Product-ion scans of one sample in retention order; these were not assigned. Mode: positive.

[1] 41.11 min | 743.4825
- minor, <5%: 725.5616 / 507.3650 / 487.3695 / 413.2263
- intermediate, 5-20%: 589.5310
- dominant, >20%: 571.4932 / 549.5319 / 194.9650

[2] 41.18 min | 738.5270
- intermediate, 5-20%: 730.2450 / 719.8474 / 662.5862 / 657.5968 / 632.9474 / 623.5177 / 598.7630 / 597.4028 / 570.5781 / 565.2948 / 476.3737 / 465.4197 / 456.3199 / 407.2260 / 400.2550 / 399.3855 / 364.2981 / 345.2982 / 341.3320 / 301.3513 / 283.2495 / 270.3404 / 209.0493 / 186.1096 / 184.0134 / 159.0191
- dominant, >20%: 721.6328 / 720.6893 / 693.6544 / 678.6384 / 675.6371 / 640.8242 / 602.6384 / 566.6750 / 375.1791 / 303.2701

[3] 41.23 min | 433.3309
- minor, <5%: 416.3846 / 415.4321 / 318.9267 / 275.7584 / 273.7789
- intermediate, 5-20%: 322.9107 / 320.9021 / 307.1908 / 293.1311 / 99.0770
- dominant, >20%: 289.1123 / 275.1065 / 148.9999 / 141.0875 / 127.0794 / 85.1166

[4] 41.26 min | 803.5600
- minor, <5%: 712.0229 / 675.3755 / 607.5573 / 500.4748 / 447.5240 / 432.1355 / 310.8499 / 221.1809 / 176.2088 / 107.9997
- intermediate, 5-20%: 185.0767
- dominant, >20%: 220.1776 / 219.1743 / 184.0733

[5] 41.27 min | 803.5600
- minor, <5%: 674.3992 / 617.3186 / 562.2266 / 561.2030
- intermediate, 5-20%: 785.1278 / 730.4518 / 729.6136 / 618.5190 / 221.0889 / 204.1407 / 203.0439 / 183.9601
- dominant, >20%: 786.5260 / 785.8749 / 220.0937 / 219.0956

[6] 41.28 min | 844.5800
- minor, <5%: 835.8481 / 827.6104 / 808.5100 / 801.0599 / 785.5431 / 784.6505 / 781.6538 / 757.4495 / 734.6366 / 732.4128 / 731.3860 / 703.3768 / 626.5864 / 624.6028 / 623.5747 / 600.7074 / 589.1278 / 580.3304 / 564.2449 / 549.6108 / 534.3474 / 516.6598 / 486.2420 / 311.2246 / 227.0524 / 184.0197
- intermediate, 5-20%: 826.5140 / 788.5488 / 650.4463 / 627.5708 / 625.6691 / 363.3532 / 339.2305
- dominant, >20%: 672.5291 / 659.6927 / 649.5264

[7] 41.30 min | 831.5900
- minor, <5%: 692.7510 / 626.9777 / 385.0848 / 203.1414
- intermediate, 5-20%: 221.1804 / 184.0732
- dominant, >20%: 220.1774 / 219.1740

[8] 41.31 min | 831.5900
- minor, <5%: 813.0491 / 786.5050 / 785.6005 / 772.5695 / 744.5670 / 743.5680 / 730.4617 / 729.4821 / 690.5852 / 659.6835 / 645.7991 / 505.2339 / 504.3300 / 447.3201 / 204.1672
- intermediate, 5-20%: 831.5995 / 813.7653 / 771.4257 / 646.6464 / 221.0747 / 203.1163
- dominant, >20%: 220.1033 / 219.1182

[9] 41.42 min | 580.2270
- minor, <5%: 571.8345 / 483.2624 / 439.4800 / 327.1949
- intermediate, 5-20%: 544.5859 / 534.7465 / 522.4307 / 521.5515 / 520.4648 / 519.5399 / 504.6634 / 503.3938 / 499.5314 / 476.6644 / 462.6973 / 459.3489 / 447.1750 / 386.2690 / 357.1263 / 355.1655 / 350.2729 / 342.3785 / 221.2366 / 208.2572 / 187.2170 / 183.9015 / 151.1701 / 123.1498
- dominant, >20%: 563.7868 / 562.5637 / 561.6732 / 535.5389 / 517.5664 / 482.5678 / 445.1713 / 371.1292

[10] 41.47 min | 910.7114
- intermediate, 5-20%: 894.8313 / 893.6149 / 874.4843 / 851.6842 / 850.5908 / 847.7749 / 836.7424 / 829.8080 / 828.9242 / 824.5341 / 748.6398 / 693.6512 / 692.5521 / 679.4128 / 666.5682 / 647.6949 / 626.6002 / 613.3738 / 591.4297 / 582.2452 / 577.7476 / 575.6260 / 431.1078 / 356.9313 / 295.3655 / 285.1303 / 284.0560
- dominant, >20%: 892.5282 / 823.5681 / 765.5608 / 725.6638 / 651.7035 / 650.5609 / 649.6481 / 648.5911 / 283.0270

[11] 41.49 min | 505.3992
- intermediate, 5-20%: 445.8353 / 442.4418 / 431.3603 / 426.4341 / 415.0534 / 378.0739 / 376.4283 / 375.0840 / 366.4151 / 353.2407 / 346.2945 / 320.3506 / 299.3027 / 295.1728 / 291.1766 / 281.9891 / 269.3155 / 267.2581 / 229.2261 / 221.2688 / 213.1738 / 206.1091 / 191.1856 / 179.2285 / 174.1485 / 123.0389
- dominant, >20%: 496.9574 / 489.2512 / 488.3756 / 487.4928 / 460.2641 / 430.3989 / 417.0809 / 283.0838 / 281.1538 / 119.0694

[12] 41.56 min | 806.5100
- intermediate, 5-20%: 588.3405 / 241.1563 / 219.1743 / 184.0733 / 152.0067
- dominant, >20%: 806.5074 / 370.1739

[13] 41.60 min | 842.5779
- minor, <5%: 825.6646 / 797.7356 / 784.1658 / 743.8518 / 676.7251 / 670.5472 / 650.5548 / 644.3671 / 622.3679 / 603.4229 / 549.7520 / 526.2432 / 421.2910 / 360.1295 / 253.2885 / 183.9417
- intermediate, 5-20%: 824.7703 / 806.8195 / 671.5000 / 656.8181 / 655.8278 / 624.6058 / 598.3972 / 548.2559 / 387.3876
- dominant, >20%: 657.6843 / 625.7018

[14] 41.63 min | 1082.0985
- minor, <5%: 1066.0277 / 1062.4995 / 1033.7018 / 1022.6985 / 984.0131 / 963.6547 / 894.5461 / 825.3716 / 810.5194 / 628.4257 / 456.3402
- intermediate, 5-20%: 1064.0123 / 573.1232
- dominant, >20%: 1065.0585 / 601.0319

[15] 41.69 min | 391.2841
- minor, <5%: 259.9463
- intermediate, 5-20%: 373.2787
- dominant, >20%: 279.0714 / 261.0546 / 166.9488 / 148.9590 / 113.0708

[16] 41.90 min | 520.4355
- minor, <5%: 501.4162 / 446.3596 / 427.8623 / 370.3195 / 359.0041 / 345.4127 / 313.3533 / 281.0421 / 273.2507 / 233.2093 / 177.0543 / 175.1899 / 161.1768 / 137.0717
- intermediate, 5-20%: 511.9453 / 505.3147 / 504.2836 / 462.4469 / 461.3591 / 460.4428 / 458.5497 / 457.3937 / 439.3263 / 416.1786 / 390.3418 / 367.2079 / 327.3285 / 303.1144 / 211.1053 / 169.1437 / 155.1118 / 123.1119
- dominant, >20%: 503.3454 / 502.4744 / 475.3633 / 447.4247

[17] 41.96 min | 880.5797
- minor, <5%: 863.6418 / 836.7144 / 820.6554 / 817.7992 / 782.7264 / 779.6265 / 621.4742 / 607.5510 / 576.8939 / 287.0483
- intermediate, 5-20%: 862.5947 / 822.7141 / 695.6001 / 623.4717 / 257.9857
- dominant, >20%: 793.4705 / 575.5143

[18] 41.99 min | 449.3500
- minor, <5%: 393.2719 / 309.9535 / 148.9550 / 87.0862
- intermediate, 5-20%: 431.4198 / 313.2633 / 307.2401 / 288.2989 / 149.9494 / 100.1167 / 86.1110
- dominant, >20%: 309.1895 / 308.2119 / 291.1447 / 290.1721 / 289.2557 / 143.1087 / 142.0954 / 141.0851 / 99.1152 / 85.1035

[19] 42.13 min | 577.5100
- intermediate, 5-20%: 559.5679 / 521.5574 / 502.5523 / 302.3755 / 266.2000 / 247.1863 / 245.2197 / 241.1600 / 238.1934 / 221.1569 / 189.1139 / 176.0613 / 175.1992 / 165.1375 / 164.0753 / 163.1057 / 161.0884 / 151.0950 / 150.1189 / 149.0743 / 147.1022 / 137.1590 / 136.1383 / 135.0888 / 133.0825 / 123.1029
- dominant, >20%: 503.4804 / 321.2566 / 320.2741 / 319.2636 / 265.2251 / 264.1814 / 263.2141 / 246.1953 / 240.1836 / 239.2076

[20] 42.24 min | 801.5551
- minor, <5%: 801.5548 / 727.8649 / 647.6206 / 630.3857 / 616.5049 / 560.3370 / 521.2958 / 520.2582
- intermediate, 5-20%: 783.4957 / 728.5275 / 629.5187 / 203.0993 / 184.0346
- dominant, >20%: 784.4518 / 219.0828

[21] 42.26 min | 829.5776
- minor, <5%: 820.4143 / 786.5197 / 752.6318 / 744.5641 / 729.7339 / 657.8007 / 645.5546 / 601.4855 / 573.1545 / 532.3290 / 283.1799
- intermediate, 5-20%: 812.5831 / 810.6475 / 793.6774 / 783.8231 / 770.5039 / 754.7177 / 742.5354 / 732.5544 / 728.6931 / 688.7024 / 675.6315 / 643.7003 / 550.4349 / 525.2031 / 524.3319 / 363.1465 / 313.2870 / 230.9992 / 203.0651 / 183.9735
- dominant, >20%: 811.5822 / 769.5396 / 644.5918 / 599.5957 / 219.0792

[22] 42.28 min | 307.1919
- intermediate, 5-20%: 99.0973 / 71.0732
- dominant, >20%: 289.1027 / 166.9774 / 148.9846 / 141.0730

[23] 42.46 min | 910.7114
- dominant, >20%: 893.9263 / 892.6527 / 878.5817 / 875.8896 / 850.5164 / 848.3628 / 839.9667 / 831.7672 / 828.0228 / 825.5405 / 824.7623 / 812.6824 / 801.5078 / 791.6915 / 725.5718 / 720.3256 / 668.7750 / 667.1299 / 657.9008 / 650.7874 / 648.6473 / 609.7206 / 605.8750 / 603.8226 / 595.5870 / 594.7205 / 593.7017 / 587.7527 / 579.4503 / 575.5777 / 570.5911 / 535.3651 / 511.7925 / 488.4829 / 430.3646 / 395.2626

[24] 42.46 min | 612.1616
- minor, <5%: 604.5133 / 508.6065 / 465.0255 / 447.3388 / 421.1614 / 367.2390 / 367.1569 / 329.0087 / 297.0866 / 283.0500 / 266.9994 / 263.7035 / 242.1134 / 222.0854 / 207.0350 / 191.8447 / 183.0244 / 151.0414 / 115.0522
- intermediate, 5-20%: 417.0369 / 402.9843 / 356.0706 / 301.0587 / 300.0603 / 287.0055 / 286.0099 / 239.0939 / 221.0851 / 149.0449
- dominant, >20%: 357.0679 / 355.0698 / 299.0620 / 285.0093 / 281.0515 / 225.0427 / 223.0639

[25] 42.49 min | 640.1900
- minor, <5%: 637.4274 / 600.4658 / 438.5211 / 293.9057 / 267.9573 / 130.8416 / 123.0807 / 121.8482 / 100.1126
- intermediate, 5-20%: 455.3322 / 371.1011 / 297.0816 / 285.0100
- dominant, >20%: 355.0699 / 299.0616 / 281.0513 / 223.0635

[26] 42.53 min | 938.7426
- intermediate, 5-20%: 878.8708 / 851.6405 / 830.2465 / 757.7190 / 695.3213 / 675.5619 / 651.7623 / 567.4771 / 559.6812 / 536.3710 / 521.8241 / 479.4361
- dominant, >20%: 921.6278 / 920.7853 / 902.0616 / 893.8784 / 864.5688 / 863.6927 / 824.6588 / 816.7026 / 793.5963 / 722.4729 / 720.6116 / 649.6367 / 640.4780 / 637.6515 / 633.7603 / 619.6605 / 591.5986 / 586.3873 / 575.8138 / 535.7151 / 493.4096 / 475.5814 / 467.3978 / 360.1929

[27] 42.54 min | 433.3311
- minor, <5%: 416.4407 / 414.4641 / 388.1983 / 387.2222 / 376.9538 / 345.1007 / 323.9960 / 321.9742 / 318.9946 / 287.9501 / 208.9304
- intermediate, 5-20%: 415.3655 / 307.1843 / 293.1642 / 210.9351
- dominant, >20%: 322.8991 / 320.9293 / 289.1310 / 275.0884 / 148.9741 / 141.0671 / 127.0686 / 85.1107

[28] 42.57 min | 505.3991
- minor, <5%: 477.5474 / 442.3199 / 418.2060 / 390.1242 / 378.4491 / 347.1446 / 342.1047 / 339.1989 / 319.2725 / 309.8754 / 296.2959 / 258.0914 / 228.0468 / 221.0596 / 171.0808
- intermediate, 5-20%: 459.4621 / 447.4076 / 445.4021 / 440.9639 / 416.0960 / 415.0577 / 342.9950 / 282.1449 / 281.0772 / 265.1875 / 225.1631 / 223.1490 / 213.0374 / 185.1894 / 117.0239
- dominant, >20%: 489.1356 / 488.4448 / 487.4145 / 460.3678 / 417.1844 / 283.0365

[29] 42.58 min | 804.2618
- minor, <5%: 725.1189 / 524.2618 / 502.1042 / 418.2765 / 386.2349 / 298.9649 / 207.0651
- intermediate, 5-20%: 786.5430 / 785.6543 / 619.5983 / 523.2573 / 419.4500 / 389.0806 / 341.0135 / 297.0779 / 266.9655 / 223.0457 / 184.0862
- dominant, >20%: 741.0707 / 519.1544 / 503.1080 / 445.0747 / 429.0950 / 371.0867 / 355.0329 / 281.0289

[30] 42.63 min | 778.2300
- minor, <5%: 760.7472 / 727.3677 / 519.1698 / 502.6025 / 391.1262 / 390.1091 / 341.0564 / 299.1520 / 297.1295 / 282.0083 / 268.9655 / 207.0426
- intermediate, 5-20%: 741.5020 / 606.6462 / 521.1292 / 520.1045 / 504.1549 / 503.2160 / 447.1336 / 446.1231 / 445.1968 / 431.0877 / 430.1615 / 429.1603 / 373.1813 / 372.1870 / 371.1302 / 357.0966 / 356.1271 / 355.1595 / 283.0794 / 280.9930 / 184.0077
- dominant, >20%: 743.1766 / 742.5586 / 505.1383

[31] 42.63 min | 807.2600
- intermediate, 5-20%: 788.6310 / 666.5845 / 665.5669 / 522.3694 / 520.3860 / 429.1333 / 374.0716 / 358.1510 / 356.0709 / 343.2053 / 342.2184 / 297.1481 / 284.1207 / 225.1504 / 224.1463 / 184.0647
- dominant, >20%: 744.2915 / 743.5615 / 521.2013 / 506.2079 / 505.0553 / 504.1914 / 448.1829 / 447.1673 / 446.2464 / 432.1906 / 431.1707 / 430.1956 / 373.1530 / 372.1136 / 371.1610 / 357.0877 / 355.1476 / 283.0811 / 282.0746 / 281.0730

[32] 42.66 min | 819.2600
- minor, <5%: 771.5710 / 706.4121 / 662.3854 / 648.7340 / 362.9839 / 337.9276 / 313.2707 / 197.0438 / 176.1020 / 131.0869 / 106.8603
- intermediate, 5-20%: 647.4962 / 625.5108
- dominant, >20%: 195.0027 / 184.0733

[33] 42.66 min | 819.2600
- minor, <5%: 800.5962 / 759.2046 / 665.3903 / 575.6361 / 563.1921 / 184.0252
- intermediate, 5-20%: 801.6553 / 646.8477 / 634.6253 / 633.6365 / 625.5707 / 599.6293 / 195.0399
- dominant, >20%: 647.5835 / 602.5498 / 601.5474 / 600.6129

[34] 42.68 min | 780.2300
- minor, <5%: 762.6769 / 621.5084 / 523.2101 / 504.1890 / 448.1793 / 446.2114 / 429.2504 / 371.1181 / 359.1794 / 358.0173 / 355.1371 / 299.0787 / 284.0395 / 207.0155
- intermediate, 5-20%: 743.6287 / 639.6256 / 506.1326 / 505.0911 / 449.2314 / 447.2672 / 433.1190 / 432.1305 / 431.1307 / 430.1693 / 375.1886 / 374.0689 / 373.0998 / 372.1207 / 357.1087 / 283.0497 / 282.0745 / 281.0239 / 184.0331
- dominant, >20%: 745.2695 / 744.6250 / 507.1136

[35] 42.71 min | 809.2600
- intermediate, 5-20%: 750.6648 / 524.2150 / 522.2233 / 479.2728 / 450.2437 / 446.2667 / 434.1874 / 372.2370 / 358.1632 / 356.1543 / 284.0344
- dominant, >20%: 791.7015 / 790.5596 / 746.2401 / 745.5348 / 637.5968 / 624.5791 / 623.5508 / 508.1095 / 507.1459 / 506.1520 / 505.1587 / 449.1965 / 448.1364 / 447.1431 / 433.2233 / 432.2087 / 431.1083 / 375.1048 / 374.0923 / 373.0869 / 357.1994 / 343.1977 / 283.0339 / 281.1132 / 184.0098

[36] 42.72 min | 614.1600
- minor, <5%: 375.0002 / 372.0112 / 356.1671 / 355.0188 / 301.0072 / 281.9828
- intermediate, 5-20%: 595.4852 / 373.1069 / 371.1125 / 357.1316 / 299.0263 / 298.0706 / 296.9968 / 283.0146 / 281.0220
- dominant, >20%: 596.9892

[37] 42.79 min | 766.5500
- minor, <5%: 531.5549 / 383.1498 / 324.0829 / 249.8792 / 227.8981 / 145.9321
- intermediate, 5-20%: 487.5210
- dominant, >20%: 549.4861 / 184.0732

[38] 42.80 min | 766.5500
- minor, <5%: 703.6156 / 581.6101 / 550.5795 / 403.3895 / 382.3021
- intermediate, 5-20%: 749.5955 / 748.5229 / 184.0503
- dominant, >20%: 625.5717 / 549.5278

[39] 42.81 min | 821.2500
- minor, <5%: 785.8029 / 762.4579 / 740.6432 / 667.8297 / 666.6008 / 655.8960 / 650.5349 / 636.7408 / 635.5393 / 632.8151 / 627.7379 / 603.9271 / 601.4911 / 577.5255 / 549.4630 / 523.2620 / 521.4518 / 483.2845 / 459.2800 / 446.1476 / 429.2847 / 341.1914 / 255.0655
- intermediate, 5-20%: 803.6061 / 802.5703 / 761.4762 / 647.5470 / 625.6227 / 576.6616 / 575.6433 / 196.0112 / 194.9821
- dominant, >20%: 649.5182 / 648.4969 / 626.6210 / 184.0250

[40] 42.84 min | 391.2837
- minor, <5%: 373.1912 / 280.0065
- dominant, >20%: 279.0889 / 261.0012 / 166.9651 / 148.9865 / 113.1055

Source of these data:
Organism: Mus musculus
Mass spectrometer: LTQ Orbitrap Velos
Time: 7 days
Material: lung
Method: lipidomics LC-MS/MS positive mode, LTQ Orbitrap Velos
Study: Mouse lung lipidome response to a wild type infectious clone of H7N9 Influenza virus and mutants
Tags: omics, lipidomics, H7N9
